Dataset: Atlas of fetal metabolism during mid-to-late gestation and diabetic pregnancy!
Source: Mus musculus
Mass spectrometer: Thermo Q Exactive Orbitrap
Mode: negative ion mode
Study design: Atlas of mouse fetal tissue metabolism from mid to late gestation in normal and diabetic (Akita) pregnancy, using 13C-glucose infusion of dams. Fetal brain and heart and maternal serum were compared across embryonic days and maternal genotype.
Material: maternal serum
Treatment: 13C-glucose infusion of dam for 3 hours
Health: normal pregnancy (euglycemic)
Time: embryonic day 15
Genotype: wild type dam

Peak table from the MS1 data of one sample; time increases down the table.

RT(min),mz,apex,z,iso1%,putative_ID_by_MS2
6.84,286.1227,7.5e5,-,-,
6.84,114.0292,7.1e5,-,-,
6.84,223.0669,6.3e5,-,-,
6.88,96.9681,2.7e7,1,1,
6.88,118.0493,1.5e7,1,4,
6.88,193.0119,5.9e6,1,4,
6.88,168.8346,3.6e6,-,-,
6.88,80.9152,2.5e6,-,-,
6.88,191.0182,2.3e6,1,11,
6.88,308.0974,2.0e6,1,13,
6.93,226.9950,2.9e6,1,9,
6.93,220.0385,1.9e6,-,-,
6.98,258.9811,7.3e6,1,16,
6.98,266.9992,1.7e6,-,-,
6.98,265.0012,1.6e6,-,-,
6.98,214.9949,8.0e5,1,17,
6.98,195.0399,5.9e5,1,20,
7.03,195.0495,9.3e7,1,21,
7.03,198.0596,9.1e6,1,23,
7.03,201.0696,3.4e6,-,-,
7.03,214.9981,1.0e6,1,14,
7.03,399.0926,9.7e5,1,40,
7.03,215.1145,8.3e5,1,14,
7.03,294.9900,7.6e5,1,7,
7.03,215.0400,6.7e5,-,-,
7.03,391.1075,6.1e5,-,-,
7.08,165.0388,8.3e6,1,6,
7.08,89.0228,6.2e6,-,-,
7.08,383.0981,4.4e6,1,33,
7.08,101.0227,2.0e6,-,-,
7.08,381.0704,2.0e6,1,13,
7.08,190.0309,1.3e6,2,16,
7.08,382.1021,1.1e6,-,-,
7.08,375.1127,1.1e6,1,34,
7.08,389.1184,1.1e6,1,25,
7.08,386.1081,9.3e5,1,37,
7.13,353.0875,8.2e5,1,18,
7.13,195.0215,6.2e5,-,-,
7.13,195.0810,6.1e5,-,-,
7.18,215.0314,1.1e8,1,15,
7.18,221.0515,2.7e7,-,-,
7.18,223.0485,8.6e6,-,-,
7.18,218.0413,5.8e6,-,-,
7.18,154.0605,5.1e6,1,6,
7.18,219.0353,2.5e6,-,-,
7.18,220.0480,2.4e6,-,-,
7.18,222.0452,8.2e5,-,-,
7.23,88.0388,6.2e6,1,7,
7.23,126.0014,2.1e6,-,-,
7.23,130.0493,1.2e6,1,6,
7.23,215.0206,7.6e5,-,-,
7.28,130.0605,4.3e6,1,5,
7.33,89.0228,1.3e7,1,9,
7.33,71.0123,4.4e6,1,9,
7.33,310.1241,2.8e6,1,20,
7.33,123.9893,1.5e6,-,-,
7.33,124.0005,1.3e6,-,-,
7.33,74.0223,1.2e6,-,-,
7.33,123.9701,9.5e5,-,-,
7.33,91.0488,7.7e5,-,-,
7.33,316.1440,6.2e5,-,-,
7.38,124.0057,1.9e8,1,0,
7.38,304.0694,2.0e7,1,18,
7.38,179.0545,1.8e7,1,15,
7.38,113.0228,8.6e6,1,14,
7.38,101.0228,6.5e6,1,12,
7.38,249.0208,5.9e6,1,4,
7.38,119.0333,5.2e6,1,13,
7.38,359.1179,5.0e6,1,32,
7.38,367.1032,4.8e6,1,31,
7.38,310.0896,4.6e6,-,-,
7.38,185.0747,4.5e6,-,-,
7.38,125.0090,4.2e6,-,-,
7.38,161.0439,4.1e6,1,14,
7.38,92.0329,3.4e6,-,-,
7.38,143.0333,3.0e6,1,13,
7.38,365.1378,2.3e6,1,17,
7.38,118.0395,1.8e6,-,-,
7.38,131.0333,1.5e6,1,14,
7.38,105.0362,1.3e6,-,-,
7.38,366.1071,1.3e6,-,-,
7.38,125.0051,1.3e6,-,-,
7.38,123.0468,1.1e6,-,-,
7.38,79.9553,1.1e6,-,-,
7.38,307.0794,1.1e6,1,28,
7.38,149.0438,1.0e6,1,15,
7.38,182.0646,1.0e6,1,23,
7.38,167.0641,9.9e5,-,-,
7.38,85.0279,8.3e5,1,14,
7.38,87.0071,7.4e5,1,10,
7.38,362.1279,6.8e5,1,39,
7.38,370.1131,6.2e5,1,37,
7.38,149.0533,6.1e5,-,-,
7.44,373.1235,2.3e6,1,17,
7.44,123.9906,2.0e6,-,-,
7.44,124.0420,1.9e6,-,-,
7.44,124.0011,1.5e6,-,-,
7.44,124.0219,1.3e6,-,-,
7.44,124.0104,1.3e6,1,16,
7.44,123.9682,1.1e6,-,-,
7.44,124.0095,7.0e5,1,10,
7.49,145.0602,4.6e7,1,19,
7.49,325.1237,1.0e7,1,36,
7.49,331.1438,2.5e6,1,20,
7.49,148.0702,2.3e6,-,-,
7.49,328.1337,1.5e6,1,36,
7.49,193.0339,1.1e6,1,11,
7.49,271.0029,1.1e6,-,-,
7.54,175.0232,2.7e7,1,9,
7.54,131.0445,3.5e6,1,5,
7.54,127.0496,1.2e6,-,-,
7.54,124.0194,1.1e6,-,-,
7.54,311.1082,9.4e5,1,21,
7.54,124.0434,8.1e5,-,-,
7.54,165.0177,7.4e5,1,10,
7.54,128.0336,7.0e5,-,-,
7.54,363.0723,6.3e5,1,24,
7.59,174.0154,6.7e6,1,11,C4H4N3O5-
7.59,383.0983,2.1e6,1,27,
7.59,147.0282,8.1e5,1,7,
7.59,382.1022,5.9e5,-,-,
7.64,215.0659,5.5e6,1,8,
7.64,245.0113,3.9e6,1,9,
7.64,286.0591,3.3e6,1,17,
7.64,275.0221,1.8e6,1,10,
7.64,132.0286,1.7e6,-,-,
7.64,263.0081,9.2e5,-,-,
7.64,273.0064,7.8e5,-,-,
7.64,371.0814,7.1e5,-,-,
7.68,475.0972,1.8e6,1,31,
7.68,188.0549,1.4e6,-,-,
7.68,454.0430,7.9e5,1,13,
7.74,509.0910,6.6e6,1,27,
7.74,515.1112,1.4e6,-,-,
7.74,163.9530,9.6e5,-,-,
7.74,329.1820,8.6e5,-,-,
7.78,329.0995,1.7e6,1,16,
7.78,164.0642,1.4e6,2,13,
7.78,328.9849,6.5e5,-,-,
7.83,328.9699,1.7e6,-,-,
7.83,169.9749,6.2e5,-,-,
7.87,494.0468,2.0e7,2,34,
7.87,164.0334,3.8e6,2,10,
7.87,329.0085,3.1e6,-,-,
7.87,328.9631,2.9e6,1,9,
7.87,824.0835,2.8e6,2,56,
7.87,329.0453,2.1e6,-,-,
7.87,73.2306,1.8e6,-,-,
7.87,291.0273,1.5e6,1,11,
7.87,973.1243,1.4e6,1,47,
7.87,663.0575,1.3e6,1,23,
7.87,80.1197,1.2e6,-,-,
7.87,164.0157,1.2e6,2,26,
7.87,164.0240,1.2e6,-,-,
7.87,291.0955,1.2e6,-,-,
7.87,329.0677,1.0e6,-,-,
7.87,329.0552,1.0e6,-,-,
7.87,291.1408,9.1e5,1,17,
7.87,337.0185,8.1e5,-,-,
7.87,164.0191,7.9e5,-,-,
7.87,163.9933,7.0e5,-,-,
7.87,168.0048,6.8e5,-,-,
7.87,495.5495,5.8e5,-,-,
7.93,329.0289,4.4e8,1,10,
7.93,164.0098,3.6e8,2,11,
7.93,291.0822,2.0e8,1,11,
7.93,313.0516,4.6e7,1,18,
7.93,659.0649,3.8e7,1,22,
7.93,721.0654,2.6e7,1,27,
7.93,156.0212,2.6e7,2,13,
7.93,643.0875,9.9e6,1,34,
7.93,333.0216,8.6e6,1,12,
7.93,166.0063,7.8e6,2,12,
7.93,486.0580,5.4e6,2,39,
7.93,989.1017,5.1e6,1,30,
7.93,659.5666,4.5e6,1,9,
7.93,157.0199,3.3e6,2,14,
7.93,651.0763,3.3e6,2,59,
7.93,165.0079,2.3e6,2,19,
7.93,164.5089,1.8e6,-,-,
7.93,329.5307,1.5e6,-,-,
7.93,434.0708,1.4e6,1,19,
7.93,725.0582,1.3e6,1,26,
7.93,816.0949,1.1e6,2,77,
7.93,82.2574,1.0e6,-,-,
7.93,705.0880,1.0e6,1,44,
7.93,351.0106,8.5e5,1,19,
7.93,826.0787,5.7e5,-,-,
7.98,164.0313,3.0e6,2,13,
7.98,290.9507,1.1e6,-,-,
7.98,104.0337,1.1e6,-,-,
7.98,291.2177,7.2e5,-,-,
7.98,329.1079,6.4e5,-,-,
8.03,497.0422,6.9e6,1,12,
8.03,496.0419,3.2e6,-,-,
8.03,248.0174,2.6e6,-,-,
8.03,329.0891,1.7e6,1,20,
8.03,247.0162,1.3e6,-,-,
8.03,247.5171,1.1e6,1,28,
8.03,827.0794,1.0e6,1,26,
8.03,164.0387,6.3e5,-,-,
8.03,164.0368,6.1e5,-,-,
8.08,495.0395,2.9e6,-,-,
8.08,504.1238,5.8e5,1,33,
8.13,343.9933,8.1e6,1,11,
8.19,174.0868,2.7e6,1,22,
8.19,174.0392,2.3e6,1,8,
8.19,131.0809,9.1e5,1,12,
8.23,352.9953,6.0e6,1,11,
8.23,356.9909,2.2e6,1,11,
8.23,175.9933,2.0e6,2,11,
8.23,176.9917,9.8e5,2,18,
8.23,177.9911,6.7e5,2,16,
8.28,315.0401,3.1e6,1,11,
8.28,159.0283,1.1e6,1,7,
8.28,286.0016,8.2e5,1,11,
8.34,351.9958,7.4e5,-,-,
8.39,171.0048,1.1e6,1,5,
8.39,193.0339,5.9e5,1,18,
8.44,347.9992,5.0e6,-,-,
8.44,191.0182,4.2e6,1,9,
8.44,94.9790,1.9e6,-,-,
8.44,173.4952,1.3e6,2,32,
8.44,209.0288,1.2e6,1,10,
8.44,173.0075,7.1e5,-,-,
8.49,347.0015,4.3e6,-,-,
8.49,129.0177,2.1e6,1,9,
8.49,348.9962,1.5e6,1,12,
8.49,172.9964,1.3e6,1,8,
8.54,147.0283,4.6e6,1,12,
8.54,239.0154,2.5e6,1,7,
8.64,117.0177,7.6e6,-,-,
8.64,118.0210,1.6e6,-,-,
8.64,119.0244,7.6e5,-,-,
8.64,120.0277,5.7e5,-,-,
8.70,164.0016,7.5e5,-,-,
8.75,329.0898,1.6e6,1,10,
8.75,164.0313,1.4e6,2,11,
8.75,291.1329,9.2e5,-,-,
8.75,190.0342,5.8e5,-,-,
8.80,164.0099,1.6e8,2,12,
8.80,989.1015,1.3e6,1,47,
8.80,165.0080,1.0e6,2,20,
8.80,824.0837,6.7e5,2,59,
8.85,329.0289,2.7e8,1,11,
8.85,659.0650,1.3e7,1,22,
8.85,721.0655,1.1e7,1,25,
8.85,145.0126,8.1e6,-,-,
8.85,494.0468,5.6e6,2,37,
8.85,333.0217,5.5e6,1,11,
8.85,643.0876,4.0e6,1,36,
8.85,101.0228,1.7e6,-,-,
8.85,146.0159,1.7e6,-,-,
8.85,486.0580,1.5e6,2,48,
8.85,164.0346,1.1e6,2,10,
8.85,164.0650,1.1e6,2,11,
8.85,164.0171,1.1e6,2,12,
8.85,659.5668,1.1e6,-,-,
8.85,147.0192,1.1e6,-,-,
8.85,164.5088,9.8e5,-,-,
8.85,164.0041,9.4e5,-,-,
8.85,651.0764,8.9e5,2,57,
8.85,291.1406,7.7e5,-,-,
8.85,291.2104,7.2e5,1,12,
8.85,82.2574,7.0e5,-,-,
8.85,73.2306,6.3e5,-,-,
8.85,290.9469,6.0e5,1,18,
8.90,291.0823,1.5e8,1,11,
8.90,313.0516,3.1e7,1,18,
8.90,166.0063,3.7e6,2,11,
8.90,328.8716,1.9e6,1,11,
8.90,163.9867,1.8e6,2,11,
8.90,163.9533,1.6e6,2,11,
8.90,343.9930,1.5e6,-,-,
8.90,329.0454,1.4e6,-,-,
8.90,164.0028,1.3e6,-,-,
8.90,329.1823,1.2e6,-,-,
8.95,156.0212,1.3e7,2,14,
8.95,157.0200,1.8e6,2,14,
8.95,543.0348,1.4e6,1,14,
8.95,163.9557,1.1e6,2,16,
8.95,291.2146,6.4e5,1,13,
9.00,427.0051,2.8e7,1,11,
9.00,524.9815,3.5e6,1,11,
9.00,411.0279,3.3e6,1,22,
9.00,757.0417,3.2e6,1,23,
9.00,78.9575,2.9e6,-,-,
9.00,115.0020,8.1e5,-,-,
9.00,741.0642,7.4e5,1,46,
9.00,583.1715,6.5e5,1,21,
9.00,430.9981,5.9e5,-,-,
9.00,855.0180,5.7e5,1,27,
9.05,96.9680,3.6e7,-,-,
9.05,389.0587,8.2e6,1,12,
9.05,194.9450,5.2e6,-,-,
9.05,176.9344,1.8e6,-,-,
9.05,179.0545,1.6e6,1,7,
9.05,163.9884,9.5e5,-,-,
9.10,133.0126,6.3e7,-,-,
9.15,134.0159,1.7e7,1,4,
9.15,135.0193,9.1e6,-,-,
9.15,136.0226,6.0e6,1,14,
9.15,133.0298,6.2e5,-,-,
9.15,132.9711,5.9e5,1,14,
9.21,96.9680,1.9e7,-,-,
9.21,115.0021,5.2e6,1,16,
9.21,132.9965,7.6e5,-,-,
9.36,292.9223,1.1e6,-,-,
9.47,207.0133,5.1e6,1,8,
9.52,135.0282,7.2e6,1,6,
9.57,425.0789,1.7e6,1,19,
9.63,353.0090,1.8e6,1,13,
9.69,427.9633,1.2e6,1,11,
9.74,96.9680,6.6e6,-,-,
9.74,199.9678,1.5e6,1,3,
9.80,230.9957,3.2e6,1,8,
9.86,343.9934,7.5e5,1,11,
9.86,209.0289,7.5e5,1,15,
10.26,254.9805,6.1e6,1,9,
10.26,88.9865,6.3e5,-,-,
10.38,96.9584,2.1e7,1,0,
10.44,194.9259,3.5e7,1,0,
10.44,216.9080,1.9e6,-,-,
10.44,96.9679,1.2e6,-,-,
10.44,314.8755,1.2e6,-,-,
10.61,173.0076,4.6e6,-,-,
10.61,129.0176,1.5e6,-,-,
10.61,174.0109,1.2e6,-,-,
10.61,175.0144,7.1e5,-,-,
10.67,288.9859,1.4e6,1,26,
10.72,191.0182,7.3e7,-,-,
10.72,192.0215,2.0e7,-,-,
10.72,193.0247,1.3e7,-,-,
10.72,194.0282,4.9e6,1,24,
10.72,111.0071,2.2e6,-,-,
10.72,212.9877,1.2e6,1,20,
10.72,230.9983,7.9e5,1,24,
10.78,191.0473,6.9e5,-,-,
10.94,96.9680,9.8e5,-,-,
12.04,185.0892,6.0e5,1,6,
12.10,145.0965,2.3e7,1,6,
12.10,313.1845,8.0e5,1,12,
12.10,116.9269,6.6e5,-,-,
12.58,173.1029,9.5e6,1,8,
12.58,131.0810,7.0e5,1,5,
12.64,195.0849,7.3e5,1,7,
12.99,187.1186,1.0e6,1,8,
13.33,182.9626,9.1e6,-,-,
13.33,166.0528,7.7e5,-,-,
13.56,166.0528,7.9e5,-,-,
13.80,94.9791,1.3e6,-,-,
13.80,238.8906,6.7e5,-,-,
14.21,166.0528,7.8e5,-,-,
14.91,94.9791,1.3e6,-,-,
15.03,166.0528,7.8e5,-,-,
15.14,172.9565,5.7e5,-,-,
16.14,100.9840,2.4e6,-,-,
16.43,122.9501,5.8e5,-,-,
16.48,122.9294,5.9e5,-,-,
16.54,122.9800,9.7e5,-,-,
16.54,188.9089,7.6e5,-,-,
16.54,665.7756,7.2e5,-,-,
16.54,100.9954,6.6e5,-,-,
16.54,189.0055,6.2e5,-,-,
16.59,188.9378,8.4e7,1,2,
16.59,122.9659,7.8e7,1,1,
16.59,228.9306,7.6e7,1,2,
16.59,294.9022,4.6e7,1,3,
16.59,400.8660,3.6e7,1,5,
16.59,334.8947,3.5e7,1,4,
16.59,162.9585,2.3e7,1,1,
16.59,206.9485,2.1e7,1,3,
16.59,140.9764,1.8e7,1,1,
16.59,312.9129,1.2e7,1,4,
16.59,347.8841,1.1e7,1,5,
16.59,440.8583,1.0e7,1,5,
16.59,367.8802,9.1e6,1,5,
16.59,272.9206,7.6e6,1,3,
16.59,506.8295,7.1e6,1,5,
16.59,171.9588,6.1e6,1,2,
16.59,612.7935,5.8e6,1,6,
16.59,546.8220,2.7e6,1,6,
16.59,484.8479,2.5e6,1,5,
16.59,824.7217,2.5e6,1,10,
16.59,378.8842,2.4e6,1,4,
16.59,268.9232,2.3e6,-,-,
16.59,96.9866,1.5e6,-,-,
16.59,718.7576,1.3e6,-,-,
16.59,356.9024,1.3e6,-,-,
16.59,314.8986,1.2e6,-,-,
16.59,559.8116,1.1e6,-,-,
16.59,246.9412,9.9e5,-,-,
16.59,930.6857,9.8e5,1,14,
16.59,348.3859,9.5e5,2,58,
16.59,343.8948,9.1e5,-,-,
16.59,579.8071,8.4e5,-,-,
16.59,368.3819,7.9e5,2,63,
16.59,401.3677,7.5e5,-,-,
16.65,100.9840,4.9e7,1,1,
16.65,166.9558,2.9e7,1,2,
